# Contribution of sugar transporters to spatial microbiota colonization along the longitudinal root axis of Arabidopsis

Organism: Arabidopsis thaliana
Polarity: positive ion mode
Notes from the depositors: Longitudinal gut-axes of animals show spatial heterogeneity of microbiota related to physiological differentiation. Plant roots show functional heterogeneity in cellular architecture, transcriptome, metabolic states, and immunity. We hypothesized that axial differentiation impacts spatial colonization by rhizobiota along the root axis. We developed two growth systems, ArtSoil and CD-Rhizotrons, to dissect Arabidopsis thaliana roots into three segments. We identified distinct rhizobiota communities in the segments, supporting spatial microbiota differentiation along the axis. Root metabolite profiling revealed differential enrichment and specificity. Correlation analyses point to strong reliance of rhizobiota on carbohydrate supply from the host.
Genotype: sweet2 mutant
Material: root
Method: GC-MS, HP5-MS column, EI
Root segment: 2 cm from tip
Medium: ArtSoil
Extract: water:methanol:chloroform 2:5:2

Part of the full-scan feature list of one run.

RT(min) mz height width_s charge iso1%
12.19 217.1 6.2e3 2 - -
12.22 262.1 5.4e3 2 - -
12.22 267.0 5.2e3 1 1 31
12.22 223.1 3.7e3 2 - -
12.22 193.0 2.9e3 2 - -
12.22 263.1 1.8e3 3 - -
12.25 129.0 5.2e3 2 - -
12.25 116.0 3.2e3 2 - -
12.25 204.0 2.2e3 2 - -
12.25 155.0 1.9e3 2 - -
12.25 217.1 6.3e3 3 - -
12.27 219.0 3.1e3 2 - -
12.27 218.1 1.1e4 2 - -
12.27 192.1 6.9e3 2 - -
12.27 95.0 5.3e3 2 - -
12.27 91.0 3.2e3 3 - -
12.27 63.0 2.8e3 2 - -
12.28 83.1 1.2e4 2 - -
12.28 108.1 1.0e4 2 - -
12.28 94.1 6.9e3 2 - -
12.28 80.0 6.5e3 3 - -
12.28 81.0 6.2e3 2 - -
12.28 93.0 5.2e3 2 - -
12.28 62.0 4.9e3 2 - -
12.28 109.1 3.9e3 2 - -
12.28 68.0 3.3e3 2 - -
12.28 111.0 2.7e3 2 - -
12.28 145.0 2.5e3 2 - -
12.28 84.0 2.4e3 3 - -
12.28 82.1 9.5e3 2 - -
12.28 97.1 8.7e3 2 - -
12.28 136.1 6.8e3 2 1 17
12.28 170.1 6.2e3 2 1 17
12.28 67.0 5.9e3 2 - -
12.28 122.1 5.6e3 2 - -
12.28 121.0 2.0e3 2 - -
12.33 141.0 2.8e3 2 - -
12.33 216.1 8.9e3 2 - -
12.33 231.1 5.7e3 2 1 27
12.33 303.1 5.4e3 1 1 30
12.33 172.0 3.0e3 2 - -
12.33 114.0 2.9e3 2 - -
12.33 213.1 2.5e3 2 - -
12.34 218.1 4.8e3 2 - -
12.34 100.0 3.2e3 3 - -
12.34 202.0 1.7e3 2 - -
12.34 220.0 1.6e3 2 - -
12.34 204.1 3.6e3 2 - -
12.34 333.0 1.6e3 2 1 36
12.35 175.1 4.5e3 2 - -
12.35 86.0 2.8e3 3 - -
12.35 197.1 2.8e3 2 - -
12.37 397.2 7.0e3 2 1 33
12.37 377.1 5.4e3 2 1 26
12.37 246.0 1.7e3 2 - -
12.38 117.0 1.1e4 2 - -
12.38 132.0 5.9e3 3 - -
12.38 145.0 2.4e3 2 - -
12.39 257.2 1.1e4 2 1 25
12.39 129.0 4.6e3 3 - -
12.40 211.0 4.4e3 2 - -
12.41 283.0 2.7e3 3 1 16
12.44 214.2 2.4e3 2 - -
12.46 591.3 1.9e3 2 1 59
12.47 326.1 7.5e3 2 - -
12.48 271.0 2.0e3 2 1 23
12.49 232.0 1.6e3 2 - -
12.50 384.9 7.7e3 2 1 39
12.50 339.0 5.0e3 2 1 37
12.50 322.9 1.9e3 2 - -
12.50 207.0 1.3e4 2 1 23
12.50 341.0 6.3e3 2 1 32
12.50 205.0 6.3e3 2 - -
12.50 489.1 5.5e3 2 1 38
12.50 191.0 5.0e3 3 - -
12.50 399.0 4.8e3 2 - -
12.50 249.0 3.3e3 2 1 24
12.50 577.2 3.2e3 2 1 49
12.50 192.9 3.1e3 2 - -
12.50 189.0 3.1e3 2 - -
12.50 268.9 3.0e3 2 1 22
12.50 386.9 2.8e3 2 1 31
12.50 250.9 2.8e3 2 1 28
12.50 295.0 2.7e3 3 1 33
12.50 145.0 2.7e3 2 - -
12.50 473.0 2.6e3 2 1 45
12.50 383.0 2.6e3 2 1 42
12.50 457.0 2.5e3 2 1 45
12.50 579.2 1.6e3 2 1 40
12.50 245.1 1.5e4 2 1 22
12.50 231.1 5.6e3 2 - -
12.50 325.0 5.4e3 2 - -
12.50 268.0 5.2e3 2 - -
12.50 265.0 3.9e3 2 - -
12.50 400.0 2.7e3 2 - -
12.50 491.1 2.1e3 2 1 35
12.50 335.1 1.9e3 2 1 27
12.50 219.0 1.6e3 2 - -
12.51 246.0 3.3e3 3 - -
12.51 157.0 1.9e3 2 - -
12.53 66.9 2.3e3 4 - -
12.55 243.1 3.8e3 2 - -
12.55 217.1 4.0e3 3 - -
12.56 244.0 1.6e3 2 - -
12.63 307.1 3.5e3 2 - -
12.64 217.1 9.6e3 4 - -
12.64 275.1 2.3e3 2 1 31
12.64 205.0 1.9e3 4 - -
12.64 245.1 6.5e3 4 - -
12.67 100.0 9.6e3 2 - -
12.67 202.0 8.4e3 2 - -
12.67 258.1 8.2e3 2 1 27
12.67 115.0 5.9e3 2 - -
12.67 190.1 5.0e3 2 - -
12.67 348.1 4.0e3 2 1 36
12.67 215.1 4.0e3 2 - -
12.67 243.0 3.7e3 2 - -
12.67 114.0 3.3e3 2 - -
12.67 102.0 2.6e3 3 - -
12.67 363.1 2.5e3 2 1 37
12.67 172.0 2.4e3 2 - -
12.67 144.0 2.3e3 2 - -
12.67 334.0 1.8e3 2 - -
12.67 218.1 1.2e4 2 - -
12.67 133.0 1.1e4 3 - -
12.67 159.0 7.2e3 2 - -
12.67 189.0 6.5e3 2 - -
12.67 118.0 5.3e3 2 - -
12.67 213.1 5.3e3 2 - -
12.67 333.1 3.9e3 2 - -
12.67 128.0 3.3e3 2 - -
12.67 204.0 3.2e3 3 - -
12.67 203.0 3.1e3 2 - -
12.67 191.0 3.1e3 4 - -
12.67 216.0 3.0e3 2 - -
12.67 335.1 2.9e3 2 - -
12.67 66.9 2.5e3 7 - -
12.67 169.0 2.3e3 1 - -
12.67 214.1 1.7e3 2 - -
12.67 220.0 1.7e3 2 - -
12.67 160.0 1.6e3 3 - -
12.67 74.0 1.1e4 2 - -
12.67 103.0 8.7e3 5 - -
12.67 305.1 7.0e3 2 1 29
12.67 246.1 5.1e3 2 - -
12.67 219.0 3.6e3 2 - -
12.67 129.0 3.2e3 4 - -
12.67 316.0 2.1e3 2 - -
12.67 347.1 2.0e3 2 - -
12.67 98.0 2.0e3 4 - -
12.68 336.1 3.6e3 2 1 38
12.68 119.0 2.6e3 3 - -
12.68 409.2 2.1e3 2 - -
12.68 104.0 1.6e3 3 - -
12.68 247.0 1.5e3 3 - -
12.68 271.1 4.1e3 1 1 30
12.68 408.2 4.0e3 2 - -
12.68 221.0 2.8e3 5 - -
12.68 155.0 2.0e3 2 - -
12.69 451.0 2.6e3 2 1 36
12.73 244.0 1.8e3 2 - -
12.73 245.0 1.8e3 3 - -
12.75 66.9 1.9e3 1 - -
12.75 174.0 3.7e3 2 - -
12.78 231.0 1.6e3 2 - -
12.79 197.1 2.0e3 2 - -
12.79 71.1 5.7e3 3 - -
12.79 99.0 2.5e3 2 - -
12.80 85.1 4.6e3 3 - -
12.82 307.2 1.2e4 2 1 32
12.82 189.0 5.1e3 2 - -
12.82 205.1 3.4e3 2 - -
12.82 277.1 2.8e3 2 - -
12.82 66.9 1.9e3 3 - -
12.83 303.1 2.0e3 2 1 28
12.83 233.1 1.8e3 3 - -
12.83 169.1 2.0e3 2 - -
12.83 187.0 2.1e3 2 - -
12.84 204.0 3.9e3 3 - -
12.86 172.1 3.3e3 2 - -
12.86 160.0 3.2e3 2 - -
12.86 140.0 2.8e3 2 - -
12.86 159.0 1.8e3 2 - -
12.86 157.1 1.0e4 2 - -
12.86 84.1 9.1e3 2 - -
12.86 83.1 8.5e3 2 - -
12.86 116.0 7.8e3 2 - -
12.86 90.1 7.6e3 2 - -
12.86 158.0 7.3e3 2 - -
12.86 229.1 6.6e3 2 - -
12.86 275.1 5.2e3 2 - -
12.86 230.1 3.9e3 2 - -
12.86 145.0 3.3e3 2 - -
12.86 139.0 3.2e3 2 - -
12.86 258.0 2.3e3 2 - -
12.86 144.0 1.7e3 2 - -
12.86 243.1 2.8e3 2 - -
12.86 231.0 2.4e3 2 - -
12.86 257.1 2.4e3 2 - -
12.86 142.0 2.3e3 2 - -
